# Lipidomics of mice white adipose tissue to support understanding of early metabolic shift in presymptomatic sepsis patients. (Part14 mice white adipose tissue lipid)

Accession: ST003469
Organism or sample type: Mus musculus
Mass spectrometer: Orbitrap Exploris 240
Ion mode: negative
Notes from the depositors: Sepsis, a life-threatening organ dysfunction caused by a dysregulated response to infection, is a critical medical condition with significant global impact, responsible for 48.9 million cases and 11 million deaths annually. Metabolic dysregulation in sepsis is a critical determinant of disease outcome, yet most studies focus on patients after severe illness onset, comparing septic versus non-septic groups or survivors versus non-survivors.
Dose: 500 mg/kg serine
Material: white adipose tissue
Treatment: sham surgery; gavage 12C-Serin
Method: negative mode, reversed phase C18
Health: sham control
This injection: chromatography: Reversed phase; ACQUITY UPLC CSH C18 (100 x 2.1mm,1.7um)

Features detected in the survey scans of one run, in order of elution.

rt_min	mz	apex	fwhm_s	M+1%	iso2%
13.60	1233.199	1.7e5	9	-	-
13.60	896.155	9.2e4	3	-	-
13.61	1278.150	3.5e5	3	37	-
13.62	1277.146	2.3e5	4	-	-
13.62	1291.125	1.9e5	3	114	90
13.62	1270.179	1.7e5	3	-	-
13.62	1331.163	1.4e5	4	-	-
13.62	368.889	1.3e5	275	-	-
13.62	1341.196	1.2e5	4	-	-
13.62	1187.268	1.1e5	4	-	-
13.62	1286.180	9.4e4	5	-	-
13.63	778.575	3.4e5	4	47	-
13.63	1313.160	3.1e5	5	117	95
13.63	847.645	3.0e5	5	69	68
13.63	1312.157	2.3e5	4	-	-
13.63	203.074	2.2e5	5	-	-
13.63	201.071	1.9e5	5	-	-
13.63	1198.286	1.8e5	3	-	-
13.63	1219.177	1.7e5	3	86	82
13.63	1286.279	1.6e5	4	-	-
13.63	942.649	1.3e5	5	-	-
13.63	877.214	1.3e5	4	-	-
13.64	993.649	3.3e5	4	46	-
13.64	1287.276	2.7e5	3	56	49
13.64	1055.620	1.9e5	3	-	-
13.64	1061.637	1.8e5	4	-	-
13.64	874.665	1.7e5	3	-	-
13.64	1299.166	1.6e5	5	68	-
13.64	1322.190	1.5e5	3	114	-
13.65	1176.182	4.9e5	10	116	80
13.65	1087.128	3.0e5	5	50	25
13.65	987.632	2.3e5	5	-	-
13.65	1301.169	1.8e5	5	-	-
13.65	915.631	1.7e5	5	92	-
13.65	1261.183	1.5e5	4	-	-
13.65	1002.598	1.5e5	3	-	-
13.65	1287.182	1.2e5	4	-	-
13.67	1229.206	4.2e5	5	92	-
13.67	593.122	2.9e5	5	-	-
13.67	1086.130	2.7e5	19	-	-
13.67	1151.188	2.2e5	8	-	-
13.67	1022.220	1.7e5	3	-	-
13.67	906.229	1.6e5	4	-	-
13.67	1157.182	1.1e5	2	-	-
13.67	1035.621	1.1e5	4	-	-
13.67	945.200	8.7e4	3	-	-
13.68	1153.188	2.4e5	8	-	-
13.68	967.633	2.4e5	5	58	-
13.68	821.630	2.2e5	4	61	-
13.68	1098.200	1.9e5	3	80	72
13.68	1097.201	1.5e5	7	-	-
13.68	889.618	1.5e5	3	-	-
13.68	969.226	1.1e5	4	82	-
13.68	976.582	1.0e5	3	-	-
13.68	861.183	9.2e4	3	-	-
13.68	1029.604	8.8e4	3	-	-
13.68	241.946	8.5e4	13	-	-
13.68	1044.571	7.3e4	3	-	-
13.68	522.195	6.7e4	12	-	-
13.69	656.515	1.7e5	3	-	-
13.69	1099.271	6.2e4	10	-	-
13.69	1009.131	5.9e4	3	-	-
13.70	729.473	4.8e5	3	36	-
13.70	732.336	3.5e5	4	32	-
13.70	1161.231	3.3e5	4	76	-
13.70	725.499	3.1e5	3	45	-
13.70	748.398	1.7e5	4	40	38
13.70	751.347	1.1e5	3	-	-
13.70	674.502	8.8e4	5	-	-
13.70	724.502	8.2e4	3	-	-
13.70	346.018	7.7e4	16	-	-
13.70	1227.225	7.7e4	3	114	-
13.70	647.483	7.7e4	3	-	-
13.70	318.937	6.6e4	15	-	-
13.70	773.483	6.4e4	4	-	-
13.71	1159.237	2.5e5	3	99	-
13.71	504.135	1.4e5	15	-	-
13.71	626.253	1.4e5	8	40	36
13.72	870.667	1.4e5	3	51	-
13.72	255.822	9.9e4	15	-	-
13.72	252.997	6.7e4	16	-	-
13.73	1277.095	1.9e5	5	115	-
13.73	217.866	1.8e5	16	-	-
13.73	229.874	1.2e5	16	-	-
13.73	912.639	6.3e4	3	-	-
13.74	751.515	4.8e5	3	36	11
13.74	682.531	2.9e5	4	-	-
13.74	844.651	2.2e5	4	61	-
13.74	777.362	1.3e5	5	-	-
13.74	673.499	1.2e5	5	-	-
13.74	750.518	1.1e5	4	-	-
13.74	800.361	8.1e4	3	-	-
13.74	754.575	7.7e4	4	47	-
13.74	1369.150	7.1e4	5	80	67
13.74	808.393	6.9e4	3	-	-
13.75	755.489	2.6e5	4	45	-
13.75	774.413	1.5e5	4	38	37
13.75	700.517	1.2e5	5	39	-
13.75	779.359	9.8e4	3	-	-
13.75	1205.061	9.2e4	3	89	87
13.75	227.894	8.0e4	16	-	-
13.75	207.976	6.5e4	16	-	-
13.75	799.496	6.4e4	3	-	-
13.75	1011.130	5.9e4	5	-	-
13.76	219.845	3.7e5	17	-	-
13.76	492.109	1.4e5	16	31	89
13.76	1076.116	1.1e5	3	-	-
13.76	607.328	9.2e4	16	-	-
13.76	1084.147	8.8e4	3	-	-
13.76	1074.115	8.1e4	3	-	-
13.76	248.900	7.6e4	22	-	-
13.76	395.908	6.7e4	16	-	-
13.76	1078.115	6.6e4	3	-	-
13.76	556.815	6.2e4	13	-	-
13.78	271.921	1.4e5	16	-	-
13.78	977.230	7.0e4	4	-	-
13.78	501.859	6.3e4	16	-	-
13.78	393.171	6.1e4	14	-	-
13.79	1229.205	1.8e5	5	-	-
13.79	420.841	1.1e5	141	-	-
13.79	1040.123	8.1e4	5	86	73
13.79	1050.149	8.1e4	4	91	94
13.79	650.867	8.0e4	10	-	-
13.79	861.183	7.9e4	4	78	-
13.79	433.872	7.1e4	10	-	-
13.79	1071.167	5.9e4	4	97	73
13.79	524.849	5.8e4	7	-	-
13.80	941.204	4.5e5	4	85	-
13.80	639.128	4.5e5	4	-	-
13.80	968.225	3.5e5	4	94	74
13.80	640.129	3.2e5	4	-	-
13.80	641.126	2.2e5	4	38	-
13.80	1030.157	1.3e5	4	33	-
13.80	1145.096	1.1e5	5	88	89
13.80	521.082	1.1e5	4	47	-
13.80	352.853	1.0e5	74	-	-
13.80	1101.266	7.8e4	13	-	-
13.80	978.231	7.4e4	3	98	-
13.80	367.906	7.2e4	16	-	-
13.80	705.544	6.6e4	3	-	-
13.80	424.911	5.9e4	82	-	-
13.81	1217.134	4.6e5	4	114	-
13.81	777.530	2.5e5	5	48	-
13.81	781.504	2.3e5	4	38	-
13.81	708.546	1.9e5	4	-	-
13.81	715.572	1.6e5	4	40	-
13.81	803.378	1.3e5	5	67	74
13.81	800.430	1.3e5	4	-	-
13.81	699.514	1.0e5	4	-	-
13.81	778.375	9.0e4	4	-	-
13.81	726.533	8.3e4	6	49	-
13.81	1428.118	6.4e4	7	111	-
13.81	212.911	6.1e4	16	-	-
13.81	427.858	6.1e4	16	-	-
13.82	784.367	3.8e5	5	34	17
13.82	949.162	1.6e5	5	-	-
13.82	950.164	1.6e5	5	87	56
13.82	1040.214	1.1e5	4	76	72
13.82	1039.215	9.4e4	6	-	-
13.83	209.834	1.2e5	15	-	-
13.84	207.837	3.4e5	15	-	-
13.84	205.840	3.1e5	16	-	-
13.84	229.921	2.2e5	16	-	-
13.84	618.221	1.2e5	8	33	-
13.84	772.586	1.0e5	5	63	-
13.84	313.968	8.9e4	16	-	-
13.84	257.819	8.9e4	15	-	-
13.84	608.193	7.2e4	14	-	-
13.85	628.544	1.8e5	5	46	33
13.85	655.563	1.7e5	3	46	-
13.85	664.589	1.3e5	3	-	-
13.85	219.892	1.2e5	11	-	-
13.85	299.866	1.1e5	15	-	-
13.85	221.889	1.0e5	8	-	-
13.86	638.573	4.6e5	4	44	-
13.86	1171.237	2.7e5	3	72	-
13.86	1093.220	2.3e5	3	67	50
13.86	1390.003	2.1e5	4	73	80
13.86	1235.145	2.1e5	5	119	-
13.86	1091.222	1.9e5	3	91	-
13.86	1388.003	1.2e5	5	102	-
13.86	706.560	7.6e4	3	-	-
13.86	305.936	7.2e4	9	-	-
13.86	606.195	6.5e4	14	-	-
13.87	1169.237	2.9e5	3	-	-
13.87	875.145	2.2e5	4	-	-
13.87	876.145	2.1e5	3	81	49
13.87	297.869	1.1e5	14	-	-
13.87	1398.034	8.8e4	3	91	-
13.87	1380.111	8.2e4	3	95	79
13.87	1247.217	6.5e4	3	-	-
13.88	221.842	2.5e5	16	-	-
13.88	502.138	2.2e5	16	30	-
13.88	616.224	1.6e5	16	-	-
13.88	859.690	1.5e5	5	43	-
13.88	308.908	9.9e4	16	-	-
13.88	1248.218	8.6e4	4	99	82
13.88	622.578	7.5e4	3	-	-
13.90	215.868	2.6e5	16	-	-
13.90	1264.147	7.4e4	7	-	-
